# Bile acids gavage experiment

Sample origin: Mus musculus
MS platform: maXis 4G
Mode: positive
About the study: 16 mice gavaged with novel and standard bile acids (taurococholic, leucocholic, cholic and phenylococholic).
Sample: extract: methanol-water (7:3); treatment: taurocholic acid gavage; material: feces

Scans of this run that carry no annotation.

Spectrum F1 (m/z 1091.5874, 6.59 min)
  613.2932|35
  520.2783|37
  519.3363|25
  518.3232|159
  498.3387|58
  498.2997|23
  498.2683|27
  497.3440|379
  496.3391|999
  496.2209|35
  478.3500|25
  184.0623|24
  104.1130|40
  98.9893|22

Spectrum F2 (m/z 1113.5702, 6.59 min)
  1034.6379|71
  1033.6036|161
  682.3017|40
  637.4122|50
  618.2167|69
  589.2972|37
  543.2515|44
  542.2375|37
  539.1866|37
  520.3545|64
  519.3181|122
  518.3199|230
  498.3477|94
  497.3410|353
  496.3381|999
  493.9369|42
  373.2957|40
  185.0783|50
  173.1189|37

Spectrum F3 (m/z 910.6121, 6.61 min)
  822.2828|20
  758.1204|24
  542.2486|24
  522.2672|21
  520.3282|69
  519.3271|220
  518.3203|999
  497.3557|25
  496.3458|45
  471.0581|20
  459.2459|110
  451.3223|22
  449.3299|20
  426.1821|20
  358.2711|27
  319.2421|30
  283.1536|23
  178.1189|33
  104.1114|170

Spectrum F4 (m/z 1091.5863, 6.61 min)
  679.1692|28
  581.5468|33
  542.2407|29
  538.2737|37
  521.2843|29
  520.2676|67
  519.3251|51
  518.3206|153
  518.2856|29
  500.2314|28
  499.2924|33
  498.2789|76
  497.3430|295
  496.3359|999
  462.2607|42
  420.1934|28
  252.0901|34
  184.0657|32
  151.1133|28
  132.1021|31
  104.1088|42

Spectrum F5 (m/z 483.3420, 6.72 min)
  483.3404|999
  481.3187|71
  481.2575|59
  340.2895|64
  339.2903|176
  333.2385|162
  310.3016|90
  308.2883|91
  217.1628|55
  210.0693|66
  185.0843|62
  184.0731|602
  181.0857|57
  155.0175|83
  145.1032|108
  135.1170|59
  125.0033|258
  107.0850|79
  104.1108|395
  97.1056|63
  95.0936|84
  85.0929|58

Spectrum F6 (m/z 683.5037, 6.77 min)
  683.5019|999
  681.4800|22
  502.3267|10
  393.2601|9
  388.2316|10
  383.3204|9
  327.1873|9
  325.1560|9
  317.2030|9
  315.1336|11
  313.2290|10
  301.1229|10
  281.2350|14
  281.1906|8
  279.2231|13
  275.2067|15
  216.1783|10
  214.1450|9
  199.1502|9
  175.1493|9
  169.1303|9
  150.0717|9

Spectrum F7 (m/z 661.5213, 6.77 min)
  543.2553|62
  542.2466|159
  329.2594|58
  298.2431|91
  297.2394|202
  293.2392|46
  280.2348|184
  279.2304|999
  263.2272|42
  262.2232|51
  261.2194|254
  243.2094|134
  195.1379|43
  179.1534|45
  151.1443|45
  149.1388|87
  147.1191|75
  137.1401|55
  133.1044|50
  131.0883|46
  109.1047|67
  81.0740|46

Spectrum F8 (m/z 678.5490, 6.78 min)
  537.2605|63
  536.2394|78
  517.2622|59
  489.3127|58
  383.2003|72
  351.2696|58
  329.2640|162
  311.2354|61
  297.2403|657
  280.2352|363
  279.2307|999
  262.2216|89
  261.2209|151
  239.1782|58
  223.1706|74
  183.1744|58
  179.1380|70
  173.1395|145
  165.1339|116
  141.1287|91
  95.0892|86
  87.0492|60

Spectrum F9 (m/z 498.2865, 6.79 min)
  462.2679|98
  455.3083|37
  337.2501|72
  319.2415|91
  309.2582|44
  281.1966|40
  248.0905|36
  243.1739|40
  227.1871|49
  209.1362|81
  208.0674|51
  199.1480|142
  185.0769|156
  184.0741|999
  173.1305|42
  149.1331|40
  147.1162|39
  133.0923|47
  126.0247|176
  125.0035|75
  104.1116|126
  86.0991|38

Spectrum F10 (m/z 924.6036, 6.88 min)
  923.0179|213
  922.2215|20
  922.0088|999
  921.8148|24
  907.5715|29
  906.5720|33
  889.5738|24
  888.5590|26
  871.5449|23
  852.5850|22
  834.5336|44
  834.4344|27
  677.9798|23
  618.2509|22
  498.3020|23
  480.2796|22
  467.3096|22
  464.2753|29
  463.2677|23
  462.2695|110
  135.0047|31

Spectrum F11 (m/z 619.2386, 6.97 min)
  558.0129|318
  539.9995|999
  539.3060|182
  538.2821|166
  521.2759|145
  520.2709|621
  503.2713|178
  502.2541|705
  485.2473|236
  484.2434|636
  477.9915|408
  475.9918|187
  457.9903|145
  396.2617|284
  395.2511|850
  337.2531|203
  321.2388|270
  318.2086|209
  317.2031|151
  289.9476|245
  189.1245|185
  148.0077|600

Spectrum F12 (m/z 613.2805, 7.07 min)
  481.2809|67
  480.2698|151
  478.2609|59
  464.2891|78
  463.2625|204
  462.2644|999
  420.2171|74
  352.1418|42
  338.2584|99
  337.2459|255
  319.2436|72
  317.2117|55
  227.1440|88
  213.1534|44
  211.1414|46
  209.1351|56
  208.0649|102
  207.0983|39
  163.1616|38
  159.1216|69
  146.1012|42
  126.0259|39

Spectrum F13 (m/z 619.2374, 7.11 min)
  558.0245|288
  540.0052|806
  538.2717|240
  521.2635|235
  520.2825|596
  503.2651|288
  502.2659|890
  502.1774|156
  485.2509|191
  484.2437|560
  477.9810|164
  475.9890|224
  455.9813|267
  413.2650|141
  395.2520|315
  349.2357|163
  331.9455|162
  293.1911|175
  291.9387|171
  228.1341|133
  148.0062|999
  125.9936|193

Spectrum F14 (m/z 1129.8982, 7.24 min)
  754.5946|60
  753.6063|73
  737.5999|46
  735.5714|51
  547.3505|47
  546.3516|70
  542.2634|85
  524.3818|78
  497.3621|40
  404.2498|43
  386.2000|42
  360.2956|304
  359.2900|999
  341.3192|48
  341.2806|132
  303.1776|45
  295.2258|44
  265.1206|48
  223.1737|61
  195.1425|50
  151.1463|42
  137.1350|61

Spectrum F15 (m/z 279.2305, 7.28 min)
  204.9407|57
  203.0845|79
  177.0428|74
  157.0887|53
  151.0322|63
  150.0293|92
  149.0243|999
  144.0971|76
  121.0335|217
  105.0722|134
  95.0892|56
  91.0560|81
  81.0722|92

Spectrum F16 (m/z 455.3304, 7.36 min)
  455.3306|999
  363.3004|43
  333.1500|37
  327.1827|40
  267.1313|59
  253.1069|50
  231.0909|47
  191.0683|38
  189.0094|40
  186.0724|47
  185.1373|40
  165.0933|38
  164.0691|37
  155.0104|51
  147.1202|60
  147.0839|43
  145.1024|37
  137.0640|37
  134.1003|40
  123.0531|66
  115.0386|160
  102.0566|60

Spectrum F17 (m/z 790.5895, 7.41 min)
  787.6169|36
  658.3915|33
  634.4191|39
  469.3210|58
  468.3144|261
  467.3077|765
  466.3006|40
  465.2908|59
  455.3357|60
  350.2455|39
  347.1363|45
  346.2621|63
  293.2114|39
  257.1345|44
  257.1056|33
  253.1663|41
  233.1719|34
  205.0889|34
  185.0763|90
  184.0740|999
  90.0681|36
  89.0666|44

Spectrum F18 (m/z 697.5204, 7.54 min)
  697.5197|999
  587.3270|6
  563.2708|14
  554.4307|7
  521.1980|6
  447.2798|6
  363.1591|6
  346.2607|14
  345.2454|6
  337.1828|6
  313.1994|6
  265.1714|6
  204.1656|5
  204.0957|10
  187.1490|9
  186.1274|6
  183.1120|6
  179.1147|6
  179.0693|6
  133.0925|6
  103.0797|9
  89.0671|16

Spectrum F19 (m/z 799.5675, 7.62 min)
  763.5554|76
  746.5685|63
  727.5363|51
  727.4925|53
  662.1894|50
  550.2482|41
  412.1626|41
  400.8816|41
  373.2726|63
  371.2166|45
  371.1722|40
  356.2593|178
  355.2608|999
  353.2513|45
  339.2531|41
  267.1656|49
  261.1925|41
  215.1838|44
  199.1471|68
  184.0712|176
  151.0801|40
  133.0868|50

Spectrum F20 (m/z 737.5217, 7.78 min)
  425.2139|217
  411.2083|202
  409.2076|339
  385.1833|106
  384.2234|117
  383.7424|102
  383.2412|322
  383.2077|129
  383.1776|136
  382.2386|129
  381.2635|124
  380.2780|218
  379.2687|999
  378.2670|916
  377.2638|874
  358.1855|88
  337.2638|204
  335.1694|175
  263.2360|535
  245.2235|245
  191.1246|90
  184.0736|650

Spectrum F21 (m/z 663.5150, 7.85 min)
  661.4590|81
  378.2695|187
  377.2648|999
  367.2512|67
  337.2696|58
  311.2541|103
  311.1786|63
  310.2404|65
  309.2359|124
  309.1259|108
  307.2190|60
  208.0647|64
  202.0885|56
  197.0780|263
  193.1265|59
  173.0934|61
  167.1033|78
  147.1090|58
  139.1174|65
  135.0055|56
  133.0866|76
  89.0659|81

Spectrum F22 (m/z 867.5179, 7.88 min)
  863.5165|42
  559.3273|54
  517.3854|54
  517.2961|42
  515.3561|39
  514.3387|76
  513.3123|39
  493.2673|44
  476.3315|46
  460.2454|42
  381.2549|44
  379.2688|81
  378.2660|269
  377.2635|999
  377.2100|53
  323.2177|39
  319.1145|39
  244.1302|93
  158.9649|144
  147.1027|42
  129.0959|59

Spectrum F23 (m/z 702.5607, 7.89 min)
  378.2666|94
  377.2605|298
  350.2917|21
  349.2878|149
  348.2849|999
  348.1976|51
  347.1938|88
  229.1531|29
  184.0741|72
  147.1017|20

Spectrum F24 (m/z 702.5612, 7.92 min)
  575.3222|59
  389.3023|55
  381.1553|45
  378.2717|161
  377.2659|434
  352.1758|50
  349.2881|200
  348.2857|999
  347.1945|151
  323.1950|45
  317.0618|50
  246.2240|47
  213.1232|55
  198.0847|47
  184.0771|66
  177.1143|50
  172.1086|52
  163.0769|50
  149.0662|45
  137.1274|45
  117.0575|59
  89.0670|44

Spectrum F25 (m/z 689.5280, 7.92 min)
  378.2659|318
  377.2631|999
  336.2592|70
  335.2548|303
  335.1570|22
  333.2339|24
  177.1121|23

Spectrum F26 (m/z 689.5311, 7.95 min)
  379.2689|31
  378.2682|284
  377.2647|999
  337.1358|29
  336.2570|60
  335.2531|333
  335.2021|49
  335.1529|72
  333.1429|35
  331.2279|49
  281.0792|25
  245.0513|38
  241.0570|26
  226.9605|23
  225.0484|25
  221.1366|24
  220.1731|24
  211.0911|22
  205.1523|34
  203.0338|25
  175.1458|23
  123.0482|26

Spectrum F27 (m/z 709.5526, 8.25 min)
  707.2567|55
  653.4110|54
  437.2262|64
  380.2847|209
  379.2808|883
  378.2626|74
  377.2711|90
  354.2667|250
  353.2639|999
  353.1618|75
  353.0562|56
  349.1960|60
  283.1171|54
  244.0938|58
  226.9451|59
  224.0915|54
  199.0917|58
  184.0765|99
  177.1197|55
  165.1273|54
  118.0779|76
  89.0648|69

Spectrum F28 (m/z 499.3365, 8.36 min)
  499.3354|999
  481.3081|47
  331.2093|50
  322.1882|74
  320.2222|49
  312.1401|56
  273.1095|57
  217.1954|50
  208.0694|74
  188.1518|53
  179.1034|76
  156.0130|49
  155.0099|89
  142.0487|55
  140.0705|435
  124.0446|51
  123.0825|49
  109.1018|55
  98.9890|47

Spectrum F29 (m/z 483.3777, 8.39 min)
  483.3770|999
  481.3251|59
  454.3595|42
  453.3692|141
  339.1697|59
  322.2729|50
  223.0828|44
  209.1308|51
  195.1343|45
  194.1284|79
  166.0962|45
  165.0898|69
  151.0782|44
  142.9451|43
  137.0576|59
  123.0510|59
  109.0692|43

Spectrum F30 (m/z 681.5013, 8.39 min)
  679.4932|50
  679.4189|125
  379.2839|54
  327.2215|47
  326.2142|141
  325.2097|999

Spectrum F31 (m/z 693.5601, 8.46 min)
  690.4363|31
  414.2043|30
  381.2899|38
  380.2817|102
  379.2786|547
  379.1174|31
  378.3028|32
  338.2715|211
  337.2684|999
  337.1588|34
  335.2496|36
  326.2109|41
  325.2045|30
  278.2841|32
  269.1831|36
  221.1786|30
  199.0860|34
  165.1323|35
  155.1153|33
  143.1125|30
  130.0970|32
  123.1264|31

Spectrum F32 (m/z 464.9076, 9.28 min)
  463.3465|44
  463.2943|54
  463.2668|37
  445.2497|38
  368.3497|70
  333.2089|37
  263.0990|45
  239.0947|42
  193.0810|42
  191.1015|51
  166.0897|100
  165.0905|999
  165.0531|44
  150.0656|38
  140.1415|51
  135.0035|170
  123.0474|78

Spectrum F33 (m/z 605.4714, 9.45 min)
  605.4688|999
  603.3469|35
  412.2226|25
  353.1855|24
  327.1382|32
  324.0349|27
  322.2428|107
  321.2359|233
  309.2289|29
  309.1129|37
  308.2261|99
  307.2196|389
  277.1580|26
  265.0994|27
  255.1710|31
  216.9168|25
  200.9543|72
  167.1105|30
  149.1342|26
  135.0010|34
  123.0463|37
  122.0965|26

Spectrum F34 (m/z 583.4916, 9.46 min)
  300.1376|79
  299.1373|999
  293.1799|93
  285.2262|59
  253.2202|155
  244.9756|59
  235.2078|115
  235.1272|70
  223.2062|59
  221.2426|60
  217.1960|199
  194.1004|63
  189.1638|61
  183.1367|104
  179.1420|63
  174.9844|73
  169.0454|63
  145.1065|109
  135.1151|102
  135.0047|86
  121.1062|86
  107.0882|66

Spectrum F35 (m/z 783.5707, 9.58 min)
  781.6133|32
  722.5501|65
  599.5089|48
  415.2724|36
  414.2676|32
  413.2636|351
  394.2992|139
  393.2955|420
  345.1545|37
  311.1438|60
  279.1908|33
  249.1725|37
  204.1811|31
  189.1100|45
  184.0742|999
  178.1230|40
  147.1041|53
  146.9835|36
  143.1047|40
  134.0914|40
  133.0950|50
  99.0833|40

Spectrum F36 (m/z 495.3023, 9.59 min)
  495.2988|999
  239.1680|59
  235.1576|51
  190.1212|75
  184.8896|75
  163.0574|57
  158.9653|154
  137.0849|54
  135.0041|73
  120.9884|52
  101.0622|81
  90.9809|119

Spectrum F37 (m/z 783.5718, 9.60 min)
  722.5702|39
  722.5345|55
  599.5142|36
  598.5531|37
  413.2628|105
  394.2941|67
  393.2917|264
  393.2166|37
  389.3094|67
  311.1483|46
  205.1457|40
  199.0977|36
  191.1338|53
  185.0750|63
  184.0741|999
  177.1127|80
  147.1044|41
  146.9830|65
  145.1220|48
  135.0024|40
  133.0856|113
  87.0539|34

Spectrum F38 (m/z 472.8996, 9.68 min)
  471.3595|44
  471.3123|45
  459.2947|220
  435.2154|37
  403.2375|525
  384.1977|42
  347.1758|999
  291.1166|244
  279.1516|51
  270.9747|63
  265.1080|45
  251.0439|42
  235.0571|46
  226.9504|76
  202.9830|44
  200.9530|228
  135.0865|44
  135.0070|94
  132.9874|51
  116.0735|49
  102.0926|45
  83.0556|62

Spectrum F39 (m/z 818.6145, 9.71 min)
  767.4865|42
  539.2914|43
  483.2962|75
  482.2869|241
  481.2860|560
  417.2430|48
  266.1863|45
  249.1646|45
  235.1560|49
  226.9512|72
  213.1147|82
  205.1454|41
  200.9530|70
  195.1812|54
  185.0767|106
  184.0747|999
  179.1159|62
  177.1102|138
  145.1301|45
  133.0919|141
  107.0716|44
  103.0784|70

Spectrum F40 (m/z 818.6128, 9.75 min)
  760.5407|62
  731.6828|55
  721.5267|55
  588.5756|57
  481.2749|122
  361.1702|58
  353.1285|57
  310.8416|60
  309.1573|57
  295.1130|81
  237.1624|62
  235.1241|55
  216.9336|80
  203.1599|53
  189.1238|58
  185.0788|87
  184.0738|999
  181.0953|58
  161.1111|55
  143.1113|113
  133.0879|77
  89.0663|105

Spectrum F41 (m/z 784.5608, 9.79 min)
  782.5963|76
  723.5229|54
  514.8870|54
  505.3256|55
  426.2906|81
  389.2484|59
  332.7170|58
  329.1423|56
  323.1439|71
  311.0122|61
  257.1289|71
  244.1624|94
  237.1605|56
  233.1734|94
  229.1481|54
  223.1479|54
  184.0758|999
  173.1082|57
  158.0816|56
  147.0995|87
  129.0974|108
  124.0436|59

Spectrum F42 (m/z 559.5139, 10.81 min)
  559.5160|999
  557.4830|224
  557.3023|54
  513.3983|57
  493.3539|50
  474.4453|54
  301.2121|48
  271.1317|54
  226.9510|82
  218.9200|52
  216.9212|152
  193.0739|58
  191.0284|54
  181.0838|125
  176.0679|117
  165.1310|54
  158.9641|54
  135.0027|285
  132.1036|49
  107.0905|57
  97.0654|48
  80.9559|66

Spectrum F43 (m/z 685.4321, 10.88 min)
  685.4299|999
  683.5405|67
  644.5095|62
  472.7866|58
  441.2851|59
  367.1668|55
  343.0762|57
  336.9244|72
  324.1965|81
  293.1348|114
  266.1478|65
  265.1042|63
  237.1081|111
  201.1044|55
  195.1006|93
  181.0854|113
  176.0688|138
  175.0257|55
  163.0002|60
  154.0953|57
  137.0627|62
  124.0521|63

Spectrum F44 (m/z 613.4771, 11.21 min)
  613.4792|999
  597.5176|61
  426.2560|49
  343.2115|86
  341.1541|74
  323.1412|49
  311.1399|53
  310.3076|70
  300.0151|50
  295.1487|55
  285.0387|50
  270.9823|79
  251.1306|56
  226.9514|64
  223.0995|51
  205.0495|70
  158.9713|72
  158.0231|54
  137.0641|66
  135.0076|181
  131.0212|53
  123.0465|59

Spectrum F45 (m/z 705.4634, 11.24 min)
  663.4409|48
  639.4681|62
  638.4825|419
  637.4814|999
  607.3944|69
  417.3578|63
  360.2497|60
  359.2582|93
  337.2708|147
  312.1494|52
  301.2109|48
  253.1389|69
  251.1272|53
  249.1795|51
  242.9850|52
  226.9561|253
  214.1136|68
  169.0143|52
  162.0252|56
  137.0518|47
  120.9907|48

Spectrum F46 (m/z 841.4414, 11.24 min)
  619.2781|62
  573.2555|57
  440.2417|58
  430.9150|74
  422.2469|61
  362.9200|117
  349.1604|59
  311.1355|80
  294.9364|87
  263.1242|64
  253.1356|56
  236.1478|66
  235.1306|63
  227.9467|61
  226.9513|999
  221.1171|82
  176.0676|92
  158.9640|668
  135.0097|69
  124.0494|94
  123.0433|58
  90.9825|76

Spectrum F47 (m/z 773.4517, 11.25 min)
  639.4744|80
  638.4841|347
  637.4775|999
  637.4203|61
  471.3721|50
  439.1396|60
  430.9109|148
  362.9326|55
  354.1523|51
  333.2789|51
  267.1225|53
  226.9509|226
  125.1011|52

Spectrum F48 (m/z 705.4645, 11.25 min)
  640.5059|61
  639.4850|95
  638.4774|569
  637.4785|999
  551.3266|66
  495.2539|83
  405.2899|61
  359.2568|89
  311.1535|54
  303.2316|79
  295.1149|69
  289.1380|63
  274.1190|48
  241.0053|48
  237.1152|47
  226.9512|623
  211.0909|49
  161.1373|48
  158.9660|103
  151.0411|55
  124.1276|49
  121.1061|73

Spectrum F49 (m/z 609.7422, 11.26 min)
  607.3683|383
  576.4089|302
  559.4707|318
  351.1477|318
  336.9245|314
  309.1905|287
  291.1336|272
  279.2274|260
  279.0939|241
  270.9825|999
  268.9643|321
  261.1777|249
  226.9524|321
  217.9796|249
  211.1587|241
  200.9520|835
  193.0861|459
  177.0857|402
  163.0714|413
  149.0931|256
  135.0055|532
  123.1316|260

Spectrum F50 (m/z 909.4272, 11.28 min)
  777.3090|59
  637.4600|111
  590.4621|68
  487.2122|51
  430.9134|51
  384.0125|50
  362.9275|63
  349.2029|52
  338.0948|51
  298.9581|66
  294.9304|59
  253.1363|54
  239.0856|54
  227.9529|83
  226.9532|999
  218.1303|59
  178.1011|73
  175.0371|105
  158.9685|95
  134.9977|58

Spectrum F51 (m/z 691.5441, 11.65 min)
  691.5485|999
  689.4529|85
  481.2859|51
  443.3591|56
  361.3243|53
  361.2814|52
  353.2668|159
  349.1977|69
  315.2779|59
  311.2878|61
  277.1859|50
  252.1643|53
  226.9480|123
  209.0691|70
  197.0827|50
  177.1150|67
  175.0323|101
  160.0393|59
  147.0021|68
  135.0072|108
  101.0772|53
  99.0866|50

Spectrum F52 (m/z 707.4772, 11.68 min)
  664.4518|70
  663.4556|183
  660.2662|53
  641.4921|105
  640.5024|505
  639.4927|999
  637.4136|57
  607.3867|56
  539.9554|56
  520.3027|62
  491.3211|58
  437.2181|88
  377.1928|53
  349.1837|89
  345.1500|54
  321.1571|61
  305.0201|57
  226.9524|172
  221.1174|55
  198.0710|63
  184.0697|55
  132.0966|52

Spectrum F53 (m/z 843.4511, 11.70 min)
  640.4705|64
  579.3651|45
  497.2271|59
  345.0818|49
  312.1487|49
  282.1729|52
  254.9938|59
  237.1105|49
  228.9555|60
  227.9581|143
  226.9537|999
  193.0802|56
  179.1113|85
  158.9632|587
  137.0619|45
  121.0672|51
  90.9836|171

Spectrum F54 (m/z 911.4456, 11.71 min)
  706.9042|36
  640.4917|30
  639.4876|47
  520.8480|32
  460.3688|30
  443.1688|37
  439.2403|33
  349.1967|33
  342.9963|30
  294.9404|132
  291.0779|29
  265.1797|33
  231.0971|36
  227.9594|59
  226.9523|999
  210.0854|29
  209.0753|34
  158.9642|172

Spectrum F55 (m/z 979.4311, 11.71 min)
  702.7941|49
  639.5085|46
  629.2999|59
  568.9207|47
  531.4517|46
  522.2595|50
  516.8654|50
  461.2076|46
  430.9069|49
  362.9243|183
  342.0217|46
  333.2119|58
  310.9629|49
  295.1118|50
  255.0543|49
  228.9556|70
  227.9643|54
  226.9527|999
  197.0753|44
  184.9781|48
  158.9658|137
  103.0826|44

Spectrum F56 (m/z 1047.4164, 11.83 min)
  573.0334|53
  523.2773|69
  430.9133|344
  409.2179|54
  385.1674|56
  362.9265|360
  360.1450|59
  321.9386|57
  297.0419|56
  295.1531|105
  294.9447|233
  227.9539|105
  226.9527|999
  226.7878|53
  208.0607|56
  189.1204|56
  158.9716|51
  90.9820|62

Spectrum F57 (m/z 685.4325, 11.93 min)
  685.4294|999
  683.3167|19
  654.0446|20
  497.2614|26
  385.1972|19
  355.1692|19
  335.2511|20
  335.1856|20
  331.2296|21
  312.1723|25
  309.1336|21
  299.0052|21
  295.1515|22
  253.1224|31
  237.1108|36
  226.9502|60
  197.0767|22
  193.1146|28
  184.9437|19
  181.0819|32
  137.0634|22
  123.0468|27

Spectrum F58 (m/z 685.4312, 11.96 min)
  685.4304|999
  683.5758|8
  667.1458|8
  629.3252|9
  615.4932|14
  503.1753|7
  425.2127|12
  415.1999|8
  413.1708|8
  379.2550|7
  337.1567|9
  321.1609|8
  295.1396|9
  277.1758|8
  261.1380|7
  226.9462|9
  223.0938|8
  221.1188|7
  209.0793|8
  198.1471|8
  195.1044|11
  181.0775|8

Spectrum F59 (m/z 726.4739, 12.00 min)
  687.4359|117
  686.4318|418
  685.4283|999

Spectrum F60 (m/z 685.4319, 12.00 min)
  685.4313|999
  685.2774|6
